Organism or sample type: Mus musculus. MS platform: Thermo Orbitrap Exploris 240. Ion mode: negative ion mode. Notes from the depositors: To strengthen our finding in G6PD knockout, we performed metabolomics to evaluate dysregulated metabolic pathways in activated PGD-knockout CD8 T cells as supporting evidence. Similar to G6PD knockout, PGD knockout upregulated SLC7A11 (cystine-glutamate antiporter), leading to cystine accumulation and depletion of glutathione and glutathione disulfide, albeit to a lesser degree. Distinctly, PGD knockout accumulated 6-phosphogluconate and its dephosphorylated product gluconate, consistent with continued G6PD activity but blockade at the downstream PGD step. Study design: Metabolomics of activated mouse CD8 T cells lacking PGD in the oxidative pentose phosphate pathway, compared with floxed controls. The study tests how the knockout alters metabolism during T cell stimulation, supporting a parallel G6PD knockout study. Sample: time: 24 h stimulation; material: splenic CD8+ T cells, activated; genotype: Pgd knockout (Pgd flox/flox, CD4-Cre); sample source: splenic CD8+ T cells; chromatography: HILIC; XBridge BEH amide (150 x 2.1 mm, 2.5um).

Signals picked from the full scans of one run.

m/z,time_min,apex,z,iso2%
588.893,15.24,4.4e4,-,-
608.921,15.24,4.4e4,-,-
361.983,15.24,3.8e4,-,-
450.922,15.26,4.1e5,1,-
147.947,15.26,3.7e5,-,-
73.030,15.26,1.6e5,-,-
380.933,15.26,1.6e5,-,-
103.957,15.26,1.4e5,-,-
630.903,15.26,1.2e5,-,-
242.995,15.26,5.4e4,-,-
484.919,15.26,4.1e4,-,-
514.876,15.26,3.8e4,-,-
612.853,15.26,3.6e4,-,-
270.943,15.27,8.1e5,-,-
384.949,15.27,7.2e5,1,7
172.958,15.27,5.1e5,-,-
532.926,15.27,3.2e5,-,-
524.938,15.27,2.8e5,1,-
258.987,15.27,1.8e5,-,-
490.914,15.27,1.2e5,-,-
154.947,15.27,1.2e5,-,-
556.887,15.27,1.2e5,-,-
495.917,15.27,7.7e4,-,-
462.937,15.27,7.7e4,-,-
510.944,15.27,7.0e4,-,-
232.979,15.27,6.9e4,-,-
173.958,15.27,6.3e4,-,-
654.864,15.27,5.4e4,-,-
402.915,15.27,5.0e4,-,-
736.868,15.27,4.9e4,-,-
428.940,15.27,4.4e4,-,-
466.953,15.29,6.4e5,1,-
196.994,15.29,4.3e5,-,-
149.945,15.29,1.4e5,-,-
572.918,15.29,1.4e5,-,-
646.935,15.29,7.9e4,-,-
712.907,15.29,7.5e4,-,-
444.990,15.29,7.1e4,-,-
549.961,15.29,5.0e4,-,-
670.896,15.29,5.0e4,-,-
140.998,15.29,4.5e4,-,-
155.002,15.31,4.0e5,-,-
638.891,15.31,1.3e5,-,-
322.995,15.31,1.1e5,-,-
404.997,15.31,8.8e4,-,-
232.966,15.31,8.2e4,-,-
240.947,15.31,7.2e4,-,-
510.962,15.31,6.4e4,-,-
354.923,15.31,6.3e4,-,-
592.947,15.31,6.3e4,-,-
365.963,15.31,4.2e4,-,-
427.955,15.31,3.8e4,-,-
140.979,15.31,3.6e4,-,-
614.929,15.32,3.3e5,-,-
630.961,15.32,2.8e5,-,-
392.936,15.32,2.1e5,-,-
654.922,15.32,1.7e5,-,-
428.958,15.32,9.0e4,-,-
280.969,15.32,8.4e4,-,-
105.955,15.32,6.0e4,-,-
744.855,15.32,5.6e4,-,-
246.973,15.32,5.4e4,-,-
596.880,15.32,4.7e4,-,-
118.969,15.32,4.6e4,-,-
577.921,15.34,9.3e4,-,-
536.919,15.34,8.4e4,-,-
503.933,15.34,7.4e4,-,-
678.883,15.34,6.7e4,-,-
540.941,15.34,6.1e4,-,-
592.967,15.34,6.0e4,-,-
142.996,15.35,6.1e5,-,-
548.957,15.35,4.0e5,-,-
524.995,15.35,4.0e5,1,-
556.944,15.35,3.6e5,-,-
540.913,15.35,2.5e5,-,-
606.942,15.35,2.2e5,-,-
720.894,15.35,1.7e5,-,-
736.925,15.35,1.4e5,-,-
606.999,15.35,1.3e5,-,-
646.878,15.35,1.2e5,-,-
509.969,15.35,1.0e5,-,-
564.874,15.35,9.9e4,-,-
544.935,15.35,9.8e4,-,-
760.887,15.35,8.0e4,-,-
446.928,15.35,7.8e4,-,-
436.927,15.35,6.6e4,-,-
485.003,15.37,7.5e5,-,-
696.933,15.37,2.7e5,-,-
474.941,15.37,2.3e5,-,-
802.897,15.37,1.4e5,-,-
582.981,15.37,1.0e5,-,-
626.939,15.37,9.3e4,-,-
884.900,15.37,8.7e4,-,-
99.004,15.37,7.8e4,-,-
329.980,15.37,6.6e4,-,-
655.930,15.37,6.1e4,-,-
283.961,15.37,5.1e4,-,-
554.461,15.37,4.9e4,-,-
708.913,15.37,4.3e4,-,-
590.968,15.38,7.1e5,1,-
329.988,15.38,4.8e5,-,-
712.964,15.38,2.5e5,-,-
688.946,15.38,1.7e5,2,-
580.906,15.38,1.3e5,1,-
248.985,15.38,1.3e5,-,-
221.031,15.38,1.1e5,-,-
659.925,15.38,1.0e5,-,-
741.929,15.38,8.5e4,-,-
581.943,15.38,8.3e4,-,-
227.005,15.38,7.6e4,-,-
413.942,15.38,7.4e4,-,-
369.971,15.38,7.4e4,-,-
483.937,15.38,7.2e4,-,-
876.970,15.38,6.7e4,-,-
600.934,15.38,4.9e4,-,-
672.971,15.40,3.9e5,1,-
594.962,15.40,2.1e5,2,-
565.941,15.40,1.8e5,-,-
647.945,15.40,1.4e5,-,-
794.967,15.40,1.4e5,-,-
674.950,15.40,7.3e4,-,-
140.986,15.40,7.0e4,-,-
412.966,15.40,6.0e4,-,-
436.963,15.40,4.0e4,-,-
610.936,15.41,2.3e5,-,-
614.959,15.41,2.1e5,-,-
512.958,15.41,1.8e5,-,-
655.960,15.41,1.4e5,2,-
304.940,15.41,1.3e5,-,-
166.984,15.41,1.2e5,-,-
730.447,15.41,7.5e4,-,-
643.951,15.41,6.1e4,-,-
265.075,15.43,4.1e5,-,-
475.950,15.43,2.2e5,-,-
778.936,15.43,2.0e5,-,-
495.946,15.43,1.6e5,-,-
141.005,15.43,1.6e5,-,-
454.944,15.43,1.3e5,-,-
404.002,15.43,1.3e5,-,-
728.881,15.43,1.0e5,-,-
585.937,15.43,9.5e4,-,-
491.953,15.43,9.4e4,-,-
141.049,15.43,8.2e4,-,-
507.927,15.43,8.0e4,-,-
607.443,15.43,8.0e4,-,-
574.458,15.43,8.0e4,-,-
215.015,15.43,5.9e4,-,-
140.973,15.43,5.9e4,-,-
451.983,15.44,2.4e5,-,-
553.960,15.44,1.8e5,-,-
671.934,15.44,1.3e5,-,-
442.963,15.44,1.3e5,-,-
517.452,15.44,1.3e5,-,-
900.931,15.44,1.2e5,-,-
630.932,15.44,1.0e5,-,-
818.929,15.44,9.6e4,-,-
852.952,15.44,8.8e4,-,-
635.964,15.46,2.3e5,2,-
754.974,15.46,2.3e5,-,-
122.022,15.46,1.6e5,-,-
330.989,15.46,1.3e5,-,-
82.004,15.46,1.3e5,-,-
623.983,15.46,1.3e5,-,-
589.930,15.46,1.2e5,-,-
140.976,15.46,1.2e5,-,-
810.884,15.46,1.2e5,-,-
918.981,15.46,1.0e5,-,-
764.942,15.46,9.9e4,-,-
534.989,15.46,6.9e4,-,-
573.956,15.47,1.9e5,-,-
729.948,15.47,1.7e5,-,-
602.977,15.47,1.6e5,-,-
860.939,15.47,1.4e5,-,-
76.256,15.47,1.3e5,-,-
301.052,15.47,1.3e5,-,-
787.925,15.47,1.1e5,-,-
738.918,15.47,9.9e4,-,-
643.979,15.47,9.4e4,-,-
314.969,15.47,8.5e4,-,-
464.470,15.47,8.3e4,-,-
553.947,15.47,6.5e4,-,-
676.966,15.49,2.3e5,-,-
171.027,15.49,1.9e5,-,-
517.955,15.49,1.5e5,-,-
201.020,15.49,1.5e5,-,-
487.930,15.49,1.3e5,-,-
345.027,15.49,1.2e5,-,-
696.960,15.49,1.1e5,-,-
746.988,15.49,1.0e5,-,-
500.963,15.49,7.1e4,-,-
618.951,15.50,3.8e5,2,-
651.937,15.50,3.0e5,2,-
599.959,15.50,2.2e5,-,-
836.977,15.50,2.1e5,-,-
470.024,15.50,1.9e5,-,-
82.004,15.50,1.4e5,-,-
486.006,15.50,1.3e5,-,-
799.971,15.50,1.1e5,-,-
611.437,15.50,1.1e5,-,-
141.104,15.50,6.4e4,-,-
528.932,15.52,1.7e5,-,-
717.967,15.52,1.4e5,-,-
804.960,15.52,1.3e5,-,-
525.969,15.52,7.7e4,-,-
141.010,15.53,5.8e5,-,-
223.012,15.53,3.0e5,-,-
692.939,15.53,3.0e5,-,-
96.757,15.53,1.2e5,-,-
545.480,15.53,1.2e5,-,-
522.954,15.53,9.0e4,-,-
737.963,15.53,8.3e4,-,-
823.932,15.53,6.4e4,-,-
567.006,15.55,4.8e5,1,-
483.965,15.55,3.6e5,-,-
566.471,15.55,3.6e5,-,-
758.968,15.55,1.9e5,-,-
731.013,15.55,1.7e5,-,-
826.916,15.55,1.6e5,-,-
648.975,15.55,1.4e5,-,-
942.942,15.55,1.3e5,-,-
705.986,15.55,1.2e5,-,-
753.937,15.55,1.1e5,-,-
484.466,15.55,9.7e4,-,-
667.940,15.55,9.4e4,-,-
956.991,15.55,8.8e4,-,-
505.973,15.55,8.7e4,-,-
183.014,15.55,8.1e4,-,-
811.950,15.56,1.0e5,-,-
813.016,15.56,8.6e4,-,-
558.454,15.58,2.0e5,-,-
141.061,15.58,1.7e5,-,-
561.976,15.58,1.6e5,-,-
664.985,15.58,1.4e5,-,-
344.999,15.58,1.2e5,-,-
987.015,15.58,6.7e4,-,-
616.454,15.58,6.7e4,-,-
524.967,15.59,6.9e5,-,-
141.006,15.59,2.9e5,-,-
76.256,15.59,1.7e5,-,-
827.924,15.59,1.5e5,-,-
560.978,15.59,1.3e5,-,-
471.985,15.59,1.3e5,-,-
248.997,15.59,1.1e5,-,-
267.091,15.59,1.1e5,-,-
140.995,15.59,1.1e5,-,-
513.988,15.59,1.0e5,-,-
742.959,15.59,9.7e4,-,-
141.051,15.59,5.8e4,-,-
387.041,15.61,3.9e5,-,-
649.010,15.61,2.9e5,-,-
604.474,15.61,1.2e5,-,-
686.961,15.61,9.4e4,-,-
480.964,15.61,9.0e4,-,-
724.985,15.61,8.6e4,-,-
563.956,15.61,8.0e4,-,-
658.977,15.62,4.4e5,-,-
659.953,15.62,3.6e5,-,-
734.441,15.62,1.6e5,-,-
128.005,15.62,8.1e4,-,-
410.969,15.62,7.0e4,-,-
305.032,15.64,4.9e5,-,-
554.490,15.64,3.7e5,-,-
741.956,15.64,3.0e5,-,-
223.026,15.64,3.0e5,-,-
469.046,15.64,1.8e5,-,-
396.970,15.64,1.5e5,-,-
693.440,15.64,1.3e5,-,-
908.919,15.64,1.3e5,1,-
566.972,15.64,1.2e5,-,-
504.995,15.64,1.1e5,-,-
345.028,15.64,1.1e5,-,-
756.983,15.64,1.1e5,-,-
305.045,15.64,9.6e4,-,-
628.964,15.64,8.5e4,-,-
263.021,15.64,7.4e4,-,-
141.024,15.65,6.6e5,-,-
712.935,15.65,1.7e5,-,-
604.958,15.65,1.3e5,-,-
811.979,15.65,1.1e5,-,-
140.993,15.65,1.0e5,-,-
682.963,15.65,7.9e4,-,-
512.986,15.67,6.2e5,-,-
686.519,15.67,2.2e5,-,-
141.044,15.67,1.1e5,-,-
932.528,15.67,9.0e4,-,-
636.494,15.69,2.6e5,-,-
645.960,15.69,1.2e5,-,-
340.988,15.69,1.1e5,-,-
140.990,15.69,1.0e5,-,-
670.482,15.69,9.8e4,-,-
869.928,15.69,9.7e4,-,-
750.938,15.69,9.1e4,-,-
264.016,15.70,8.6e5,-,-
966.961,15.70,4.3e5,-,-
546.474,15.70,4.0e5,-,-
950.929,15.70,3.1e5,-,-
534.493,15.70,2.7e5,2,-
782.958,15.70,2.4e5,-,-
968.470,15.70,1.9e5,-,-
794.939,15.70,1.9e5,-,-
82.004,15.70,1.5e5,-,-
928.973,15.70,1.2e5,-,-
373.009,15.72,7.2e5,-,-
209.004,15.72,3.8e5,-,-
770.977,15.72,2.8e5,-,-
576.973,15.72,2.6e5,-,-
792.985,15.72,2.4e5,-,-
525.468,15.72,2.4e5,-,-
857.446,15.72,1.9e5,-,-
689.977,15.72,1.5e5,-,-
478.974,15.72,1.4e5,-,-
305.005,15.72,1.4e5,-,-
144.024,15.72,1.3e5,-,-
771.479,15.72,1.3e5,-,-
709.938,15.72,1.1e5,-,-
183.014,15.72,8.7e4,-,-
594.948,15.72,8.7e4,-,-
862.005,15.73,6.0e5,-,-
798.046,15.73,5.4e5,-,-
141.026,15.73,4.3e5,-,-
648.474,15.73,4.1e5,-,-
595.492,15.73,3.6e5,2,-
697.957,15.73,2.1e5,-,-
513.488,15.73,1.7e5,-,-
642.982,15.73,1.2e5,-,-
223.009,15.73,1.1e5,-,-
635.015,15.73,1.0e5,-,-
127.997,15.73,9.5e4,-,-
620.968,15.73,9.2e4,-,-
832.984,15.75,7.1e5,-,-
291.008,15.75,6.4e5,-,-
681.459,15.75,4.2e5,2,-
455.013,15.75,3.9e5,-,-
599.456,15.75,3.0e5,-,-
587.977,15.75,3.0e5,-,-
669.981,15.75,2.9e5,-,-
603.972,15.75,2.6e5,-,-
632.953,15.75,2.6e5,-,-
751.984,15.75,2.5e5,-,-
741.004,15.75,2.4e5,-,-
823.008,15.75,2.2e5,-,-
796.959,15.75,1.8e5,-,-
604.014,15.75,1.4e5,-,-
979.951,15.75,1.3e5,-,-
586.483,15.75,1.1e5,-,-
768.965,15.75,1.1e5,-,-
495.006,15.75,9.6e4,-,-
629.480,15.75,8.5e4,-,-
464.470,15.75,8.3e4,-,-
710.481,15.76,7.7e5,-,-
533.992,15.76,7.5e5,-,-
635.992,15.76,7.0e5,-,-
809.023,15.76,5.0e5,-,-
727.020,15.76,5.0e5,2,-
699.000,15.76,3.2e5,-,-
610.970,15.76,3.2e5,-,-
689.476,15.76,3.0e5,-,-
781.003,15.76,2.7e5,-,-
412.991,15.76,2.7e5,-,-
96.758,15.76,2.1e5,-,-
677.495,15.76,1.5e5,-,-
932.028,15.76,1.5e5,-,-
413.002,15.76,1.3e5,-,-
224.015,15.76,1.3e5,-,-
117.259,15.76,1.1e5,-,-
447.967,15.76,9.2e4,-,-
374.013,15.76,8.8e4,-,-
690.990,15.76,8.3e4,-,-
803.963,15.78,8.5e5,-,-
686.018,15.78,5.4e5,1,-
961.049,15.78,3.9e5,-,-
700.955,15.78,3.6e5,2,-
955.990,15.78,2.9e5,2,-
429.022,15.78,2.9e5,-,-
838.044,15.78,2.0e5,-,-
644.974,15.78,1.9e5,2,-
390.032,15.78,1.7e5,-,-
640.959,15.78,1.7e5,-,-
658.501,15.78,1.1e5,-,-
836.951,15.78,1.0e5,-,-
632.991,15.78,9.5e4,-,-
688.974,15.79,8.4e5,-,-
305.037,15.79,5.3e5,-,-
528.967,15.79,5.3e5,-,-
763.463,15.79,4.0e5,2,-
804.464,15.79,3.8e5,-,-
967.969,15.79,3.3e5,1,-
886.467,15.79,3.3e5,2,-
73.000,15.79,3.1e5,-,-
223.029,15.79,3.0e5,-,-
645.016,15.79,2.6e5,2,-
142.012,15.79,2.5e5,-,-
938.948,15.79,2.4e5,2,-
944.008,15.79,2.4e5,2,-
891.026,15.79,2.2e5,2,-
863.005,15.79,1.7e5,-,-
996.991,15.79,1.7e5,2,-
985.510,15.79,1.6e5,2,-
500.964,15.79,1.4e5,-,-
864.961,15.79,1.4e5,-,-
